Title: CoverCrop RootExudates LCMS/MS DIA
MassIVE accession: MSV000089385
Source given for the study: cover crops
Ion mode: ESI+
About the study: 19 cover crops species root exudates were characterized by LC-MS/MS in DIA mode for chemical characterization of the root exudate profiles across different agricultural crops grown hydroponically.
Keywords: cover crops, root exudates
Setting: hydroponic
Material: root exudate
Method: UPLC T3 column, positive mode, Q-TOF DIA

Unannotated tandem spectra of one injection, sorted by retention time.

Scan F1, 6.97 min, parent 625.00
83.0860 = 15
84.0816 = 16
100.1125 = 45
143.1180 = 32
149.0235 = 35
207.0658 = 23
225.1967 = 100
226.1996 = 15
268.2066 = 34
272.2374 = 24
280.2059 = 17
284.2372 = 31
365.1711 = 28
453.1152 = 51

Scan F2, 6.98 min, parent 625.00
83.0857 = 13
84.0814 = 13
100.1123 = 44
143.1179 = 31
149.0237 = 14
225.1963 = 100
226.1999 = 16
268.2062 = 26
272.2375 = 18
279.0942 = 12
280.2064 = 13
284.2372 = 23
365.1718 = 14
453.1155 = 14

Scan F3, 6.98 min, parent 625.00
83.0855 = 13
84.9602 = 10
100.1123 = 43
143.1183 = 31
201.0467 = 10
225.1964 = 100
226.1997 = 15
266.1916 = 11
268.2060 = 24
272.2372 = 18
279.0938 = 10
280.2063 = 13
284.2372 = 21
286.2525 = 11

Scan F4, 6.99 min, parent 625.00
83.0861 = 14
84.9598 = 14
100.1124 = 46
143.1183 = 32
225.1968 = 100
226.1995 = 16
254.1906 = 15
266.1907 = 15
268.2065 = 31
272.2380 = 24
279.0942 = 16
280.2070 = 19
284.2374 = 33
286.2526 = 13

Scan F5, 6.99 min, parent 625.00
84.9599 = 26
100.1124 = 49
143.1177 = 30
201.0472 = 25
225.1969 = 100
254.1899 = 21
266.1918 = 26
268.2063 = 44
272.2376 = 35
279.0938 = 21
280.2060 = 27
284.2374 = 51
286.2527 = 23
497.1411 = 28

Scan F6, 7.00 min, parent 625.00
84.9599 = 53
100.1124 = 54
198.2219 = 42
201.0474 = 49
225.1966 = 96
266.1912 = 53
268.2063 = 81
272.2378 = 74
279.0938 = 46
280.2060 = 67
284.2372 = 100
286.2529 = 50
497.1414 = 60
579.3710 = 40

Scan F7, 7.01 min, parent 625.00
84.9599 = 47
198.2222 = 46
201.0470 = 43
254.1909 = 37
266.1910 = 48
268.2058 = 69
272.2383 = 72
279.0930 = 42
280.2061 = 62
282.2216 = 44
284.2369 = 100
286.2525 = 51
497.1414 = 45
579.3701 = 41

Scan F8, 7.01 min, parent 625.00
84.9598 = 53
198.2224 = 36
201.0471 = 55
252.1750 = 39
266.1910 = 51
268.2068 = 72
272.2385 = 78
279.0941 = 54
280.2069 = 71
282.2213 = 63
284.2372 = 100
286.2530 = 67
497.1410 = 34
579.3702 = 49

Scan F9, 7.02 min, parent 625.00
84.9599 = 52
201.0472 = 54
252.1746 = 48
254.1907 = 35
266.1912 = 54
268.2061 = 74
270.2412 = 50
272.2389 = 73
279.0936 = 54
280.2062 = 72
282.2221 = 76
284.2373 = 100
286.2523 = 68
579.3695 = 48

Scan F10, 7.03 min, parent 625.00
84.9597 = 24
116.0710 = 71
252.1747 = 23
266.1910 = 25
268.2057 = 33
270.2421 = 100
272.2383 = 35
279.0941 = 21
280.2063 = 35
282.2216 = 28
284.2372 = 43
286.2534 = 31
330.2644 = 46
579.3699 = 22

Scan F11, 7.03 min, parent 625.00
84.9599 = 9
116.0708 = 64
201.0469 = 10
266.1908 = 11
268.2066 = 15
270.2427 = 100
271.2460 = 16
272.2383 = 15
280.2062 = 14
282.2224 = 10
284.2372 = 17
286.2527 = 12
330.2642 = 48
488.2581 = 10

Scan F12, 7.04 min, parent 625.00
84.9598 = 7
116.0708 = 61
266.1909 = 8
268.2061 = 11
270.2426 = 100
271.2458 = 17
272.2396 = 11
280.2064 = 10
282.2209 = 7
284.2376 = 13
286.2527 = 9
330.2638 = 50
331.2671 = 9
488.2581 = 8

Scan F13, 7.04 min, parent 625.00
84.9599 = 9
116.0708 = 68
266.1908 = 9
268.2061 = 13
270.2424 = 100
271.2457 = 17
272.2398 = 11
280.2067 = 10
284.2368 = 13
286.2534 = 9
330.2639 = 51
331.2673 = 9
429.1883 = 10
491.2477 = 9

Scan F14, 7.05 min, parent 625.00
84.9601 = 13
116.0707 = 64
240.2331 = 13
266.1919 = 16
268.2059 = 21
270.2423 = 100
271.2459 = 17
272.2378 = 17
280.2063 = 14
284.2373 = 21
286.2530 = 15
330.2642 = 53
429.1892 = 20
471.2360 = 12

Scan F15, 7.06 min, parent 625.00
116.0708 = 51
240.2323 = 100
248.1437 = 21
266.1907 = 23
268.2057 = 29
270.2420 = 85
272.2378 = 23
280.2062 = 25
282.2209 = 20
284.2364 = 34
286.2534 = 25
330.2634 = 40
429.1884 = 39
471.2362 = 23

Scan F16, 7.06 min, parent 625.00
240.2324 = 100
241.2357 = 16
248.1433 = 8
266.1917 = 9
268.2061 = 10
270.2411 = 14
272.2379 = 8
280.2058 = 8
284.2371 = 12
286.2530 = 9
423.2892 = 9
429.1888 = 15
445.2700 = 16
471.2348 = 11

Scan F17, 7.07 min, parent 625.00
206.0462 = 5
240.2327 = 100
241.2358 = 17
248.1439 = 5
266.1914 = 4
268.2062 = 5
272.2379 = 4
280.2064 = 5
284.2376 = 6
286.2527 = 5
423.2893 = 7
429.1883 = 6
445.2700 = 13
471.2352 = 7

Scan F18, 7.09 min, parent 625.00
84.9597 = 7
201.0466 = 6
240.2326 = 100
241.2355 = 16
265.1071 = 6
266.1909 = 8
268.2060 = 10
272.2376 = 7
280.2059 = 9
282.2210 = 6
284.2367 = 10
286.2532 = 9
365.2775 = 10
510.2704 = 8

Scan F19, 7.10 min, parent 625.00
84.9600 = 16
201.0469 = 12
222.1278 = 13
240.2325 = 100
241.2352 = 14
266.1899 = 16
268.2061 = 20
272.2372 = 13
279.0939 = 12
280.2057 = 18
282.2210 = 14
284.2371 = 21
286.2527 = 22
298.2533 = 12

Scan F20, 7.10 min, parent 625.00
84.9600 = 37
91.0547 = 32
201.0465 = 32
222.1278 = 45
240.2325 = 100
266.1902 = 33
268.2060 = 45
272.2379 = 34
279.0942 = 36
280.2063 = 49
282.2217 = 32
284.2370 = 54
286.2527 = 62
298.2525 = 28

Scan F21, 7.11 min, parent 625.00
84.9602 = 61
91.0544 = 53
201.0474 = 52
222.1280 = 85
236.1442 = 51
240.2327 = 62
266.1918 = 47
268.2067 = 66
272.2378 = 51
279.0942 = 49
280.2067 = 77
284.2375 = 77
286.2528 = 100
298.2537 = 51

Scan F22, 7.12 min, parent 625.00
84.9598 = 51
91.0543 = 47
201.0471 = 47
222.1282 = 83
236.1433 = 65
268.2061 = 66
272.2371 = 43
279.0939 = 44
280.2065 = 66
284.2370 = 67
286.2530 = 100
298.2535 = 50
429.1889 = 59
587.1727 = 43

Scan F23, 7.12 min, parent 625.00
84.9603 = 56
201.0473 = 48
221.1205 = 45
222.1278 = 77
236.1442 = 76
250.1593 = 43
268.2068 = 70
279.0940 = 52
280.2061 = 62
284.2383 = 71
286.2534 = 100
298.2536 = 50
339.1571 = 51
429.1884 = 58

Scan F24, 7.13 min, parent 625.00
84.9599 = 53
201.0470 = 46
222.1276 = 59
236.1436 = 76
250.1592 = 54
265.1082 = 48
268.2070 = 77
279.0936 = 48
280.2064 = 63
284.2368 = 68
286.2534 = 100
298.2535 = 55
429.1894 = 47
511.1588 = 45

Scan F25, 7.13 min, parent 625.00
84.9600 = 55
201.0472 = 47
236.1434 = 52
250.1602 = 62
256.2644 = 58
265.1081 = 46
268.2065 = 66
279.0941 = 50
280.2064 = 64
284.2375 = 67
286.2536 = 100
298.2541 = 60
438.2263 = 53
532.2841 = 46

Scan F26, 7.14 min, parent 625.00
84.9599 = 54
201.0465 = 44
250.1590 = 73
256.2643 = 96
266.1912 = 43
268.2061 = 64
279.0939 = 46
280.2064 = 69
282.2217 = 52
284.2373 = 68
286.2529 = 100
298.2530 = 58
438.2255 = 56
532.2839 = 59

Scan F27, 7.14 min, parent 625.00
84.9601 = 56
201.0472 = 54
250.1595 = 71
256.2640 = 100
266.1917 = 41
268.2065 = 57
279.0945 = 55
280.2063 = 71
282.2220 = 54
284.2373 = 68
286.2533 = 96
298.2534 = 52
438.2262 = 40
532.2847 = 58

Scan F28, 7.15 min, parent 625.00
84.9599 = 55
201.0471 = 47
250.1595 = 61
254.1904 = 44
256.2640 = 78
266.1915 = 45
268.2064 = 59
279.0943 = 47
280.2066 = 72
282.2221 = 61
284.2374 = 70
286.2534 = 100
298.2536 = 53
532.2852 = 38

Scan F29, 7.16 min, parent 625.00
84.9602 = 53
201.0472 = 48
250.1589 = 52
254.1909 = 61
256.2631 = 38
266.1915 = 36
268.2065 = 63
279.0937 = 51
280.2066 = 71
282.2220 = 53
284.2375 = 64
286.2534 = 100
296.2377 = 38
298.2534 = 60

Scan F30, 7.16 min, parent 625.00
84.9600 = 56
201.0469 = 48
250.1590 = 46
254.1911 = 74
266.1915 = 40
268.2063 = 77
272.2392 = 35
279.0941 = 53
280.2066 = 75
282.2215 = 57
284.2374 = 70
286.2532 = 100
296.2376 = 44
298.2537 = 69

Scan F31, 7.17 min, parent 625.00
84.9597 = 57
201.0468 = 56
250.1595 = 44
254.1909 = 55
266.1907 = 39
268.2063 = 77
272.2376 = 35
279.0935 = 55
280.2067 = 77
282.2216 = 58
284.2377 = 65
286.2530 = 100
296.2379 = 45
298.2533 = 70

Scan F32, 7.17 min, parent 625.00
84.9600 = 58
201.0471 = 60
250.1589 = 35
254.1915 = 51
266.1916 = 37
268.2066 = 78
272.2385 = 37
279.0941 = 62
280.2067 = 75
282.2227 = 53
284.2378 = 70
286.2537 = 100
298.2540 = 76
515.2614 = 56

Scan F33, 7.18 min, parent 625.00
84.9598 = 59
201.0477 = 50
214.2535 = 95
250.1589 = 37
254.1910 = 34
266.1903 = 35
268.2061 = 75
279.0942 = 62
280.2064 = 65
282.2224 = 50
284.2371 = 64
286.2528 = 100
298.2530 = 79
515.2611 = 66

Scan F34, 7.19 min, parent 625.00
84.9602 = 18
201.0471 = 17
214.2534 = 100
215.2570 = 17
250.1592 = 14
268.2061 = 24
279.0934 = 17
280.2072 = 24
282.2222 = 18
284.2377 = 21
286.2534 = 38
298.2533 = 28
515.2620 = 26
554.2988 = 18

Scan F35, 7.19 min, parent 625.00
84.9600 = 11
201.0466 = 10
214.2533 = 100
215.2566 = 15
268.2065 = 13
279.0946 = 10
280.2067 = 15
282.2212 = 8
284.2384 = 13
286.2534 = 24
298.2538 = 15
331.1529 = 9
515.2627 = 11
554.2971 = 12

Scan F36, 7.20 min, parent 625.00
84.9599 = 10
201.0470 = 9
214.2534 = 100
215.2560 = 14
266.1915 = 8
268.2061 = 10
279.0938 = 9
280.2065 = 11
282.2224 = 8
284.2373 = 10
286.2531 = 22
298.2533 = 14
331.1526 = 10
554.2971 = 8

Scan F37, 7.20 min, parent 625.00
84.9598 = 12
201.0474 = 11
214.2535 = 100
215.2567 = 15
266.1912 = 9
268.2066 = 11
279.0940 = 11
280.2062 = 14
282.2227 = 9
284.2379 = 12
286.2535 = 25
298.2541 = 18
331.1520 = 12
513.2673 = 16

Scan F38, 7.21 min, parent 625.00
84.9599 = 18
201.0470 = 17
214.2533 = 100
215.2562 = 15
268.2058 = 17
279.0935 = 17
280.2062 = 22
282.2228 = 14
284.2372 = 19
286.2533 = 40
296.2380 = 14
298.2531 = 29
513.2672 = 62
514.2708 = 16

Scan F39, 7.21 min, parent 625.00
84.9598 = 18
201.0472 = 15
214.2536 = 52
266.1910 = 11
268.2066 = 17
279.0938 = 15
280.2068 = 21
282.2231 = 13
284.2376 = 18
286.2531 = 37
296.2372 = 11
298.2537 = 29
513.2677 = 100
514.2714 = 23

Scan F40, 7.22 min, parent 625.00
84.9600 = 15
201.0468 = 13
214.2535 = 24
254.1907 = 14
266.1912 = 10
268.2060 = 16
279.0935 = 14
280.2065 = 21
282.2210 = 11
284.2369 = 14
286.2528 = 33
298.2526 = 25
513.2665 = 100
514.2704 = 24

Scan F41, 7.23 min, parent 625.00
84.9600 = 20
201.0471 = 20
214.2545 = 17
254.1909 = 20
268.2064 = 24
279.0941 = 20
280.2059 = 24
284.2373 = 19
286.2534 = 40
298.2535 = 34
299.1834 = 23
491.2365 = 33
513.2670 = 100
514.2715 = 25

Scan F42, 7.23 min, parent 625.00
84.9599 = 21
201.0465 = 17
254.1905 = 27
268.2059 = 27
279.0933 = 21
280.2065 = 28
282.2224 = 19
284.2375 = 21
286.2528 = 44
298.2527 = 35
299.1835 = 56
491.2362 = 100
492.2412 = 22
513.2671 = 71

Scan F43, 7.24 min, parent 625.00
84.9599 = 13
201.0470 = 11
254.1910 = 17
268.2064 = 15
279.0948 = 13
280.2063 = 16
282.2219 = 13
286.2528 = 28
298.2530 = 20
299.1832 = 47
491.2365 = 100
492.2394 = 23
513.2671 = 20
576.3113 = 12

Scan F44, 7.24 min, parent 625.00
84.9599 = 12
172.1696 = 12
201.0461 = 11
236.1434 = 11
254.1906 = 14
268.2060 = 13
280.2061 = 13
282.2214 = 11
286.2530 = 25
298.2534 = 18
299.1827 = 44
358.2267 = 18
491.2360 = 100
492.2392 = 24

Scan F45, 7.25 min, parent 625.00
84.9603 = 13
172.1697 = 16
201.0468 = 12
228.2694 = 16
236.1436 = 15
254.1910 = 16
279.0933 = 13
280.2060 = 14
286.2527 = 27
298.2527 = 19
299.1832 = 39
358.2275 = 27
491.2364 = 100
492.2393 = 22

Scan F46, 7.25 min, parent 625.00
84.9598 = 20
172.1704 = 27
201.0476 = 19
228.2690 = 37
236.1439 = 31
254.1911 = 31
268.2062 = 18
280.2062 = 22
286.2531 = 43
298.2529 = 30
299.1830 = 40
358.2273 = 36
491.2365 = 100
492.2400 = 24

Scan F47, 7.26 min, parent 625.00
84.9602 = 40
201.0472 = 39
228.2686 = 76
236.1438 = 78
242.2841 = 56
254.1905 = 53
279.0941 = 41
280.2055 = 42
286.2527 = 78
298.2530 = 58
299.1819 = 36
358.2268 = 51
491.2365 = 100
569.2560 = 84

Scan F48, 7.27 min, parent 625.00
84.9600 = 29
201.0469 = 25
228.2687 = 40
236.1442 = 62
242.2849 = 73
254.1907 = 32
268.2065 = 25
280.2061 = 32
282.2219 = 26
286.2533 = 54
298.2534 = 47
491.2370 = 32
569.2570 = 100
570.2606 = 27

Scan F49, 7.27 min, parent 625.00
84.9601 = 25
201.0475 = 24
228.2693 = 25
236.1434 = 49
242.2845 = 71
266.1907 = 26
268.2071 = 24
279.0934 = 25
280.2062 = 29
282.2216 = 24
286.2531 = 50
298.2531 = 44
569.2558 = 100
570.2617 = 29

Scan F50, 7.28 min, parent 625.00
84.9595 = 29
201.0470 = 30
219.1872 = 36
236.1435 = 54
242.2845 = 72
266.1910 = 35
268.2070 = 34
280.2057 = 38
282.2209 = 32
286.2530 = 67
298.2526 = 53
495.1257 = 72
511.1572 = 29
569.2554 = 100

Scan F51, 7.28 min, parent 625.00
84.9600 = 23
219.1872 = 27
236.1434 = 25
242.2845 = 29
266.1908 = 28
268.2081 = 27
280.2061 = 26
286.2531 = 53
298.2525 = 40
431.2609 = 24
495.1260 = 100
496.1302 = 23
505.3340 = 28
569.2556 = 42

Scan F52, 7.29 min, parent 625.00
84.9601 = 17
201.0470 = 14
219.1879 = 14
266.1913 = 17
268.2082 = 19
279.0942 = 16
280.2068 = 19
282.2220 = 16
286.2533 = 39
298.2535 = 27
431.2607 = 19
495.1258 = 100
496.1291 = 22
505.3344 = 23

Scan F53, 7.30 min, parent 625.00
84.9600 = 13
201.0465 = 10
266.1913 = 13
268.2077 = 16
279.0934 = 13
280.2061 = 16
282.2216 = 11
286.2531 = 32
298.2525 = 24
431.2603 = 18
495.1262 = 100
496.1293 = 22
505.3340 = 27
511.1569 = 10

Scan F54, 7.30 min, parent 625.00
84.9599 = 15
201.0461 = 12
266.1905 = 11
268.2068 = 16
279.0936 = 13
280.2059 = 15
282.2215 = 13
284.2372 = 10
286.2530 = 37
298.2532 = 29
431.2608 = 23
495.1257 = 100
496.1297 = 24
505.3338 = 38

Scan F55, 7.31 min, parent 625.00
84.9600 = 20
201.0468 = 19
268.2066 = 21
279.0936 = 18
280.2058 = 20
282.2217 = 17
284.2381 = 16
286.2534 = 53
298.2530 = 38
431.2616 = 36
495.1261 = 100
496.1284 = 21
505.3340 = 73
506.3372 = 15

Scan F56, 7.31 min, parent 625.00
84.9600 = 24
201.0467 = 22
210.2215 = 24
262.1765 = 25
268.2066 = 22
279.0949 = 23
280.2057 = 26
282.2211 = 20
286.2530 = 61
298.2530 = 45
431.2608 = 47
495.1260 = 59
505.3341 = 100
506.3368 = 24

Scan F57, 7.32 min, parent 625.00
84.9600 = 19
201.0473 = 19
210.2222 = 25
262.1778 = 34
268.2071 = 19
279.0935 = 18
280.2058 = 22
286.2532 = 48
298.2530 = 36
431.2617 = 41
495.1262 = 20
505.3348 = 100
506.3379 = 23
569.2103 = 17

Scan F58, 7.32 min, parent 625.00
84.9597 = 17
201.0466 = 15
210.2220 = 20
262.1774 = 35
268.2061 = 17
279.0937 = 18
280.2061 = 19
282.2207 = 14
286.2532 = 37
298.2529 = 32
431.2612 = 35
505.3349 = 100
506.3381 = 23
569.2084 = 19

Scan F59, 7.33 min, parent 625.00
84.9600 = 15
201.0471 = 14
262.1769 = 28
268.2062 = 14
279.0942 = 13
280.2061 = 17
282.2215 = 11
286.2531 = 32
298.2536 = 29
431.2615 = 29
449.2505 = 11
505.3343 = 100
506.3381 = 23
569.2089 = 20

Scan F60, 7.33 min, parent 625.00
84.9598 = 12
201.0467 = 10
262.1773 = 17
268.2062 = 15
279.0930 = 11
280.2056 = 15
286.2529 = 25
294.2240 = 10
298.2531 = 24
300.2690 = 11
431.2612 = 24
505.3343 = 100
506.3382 = 25
569.2075 = 22
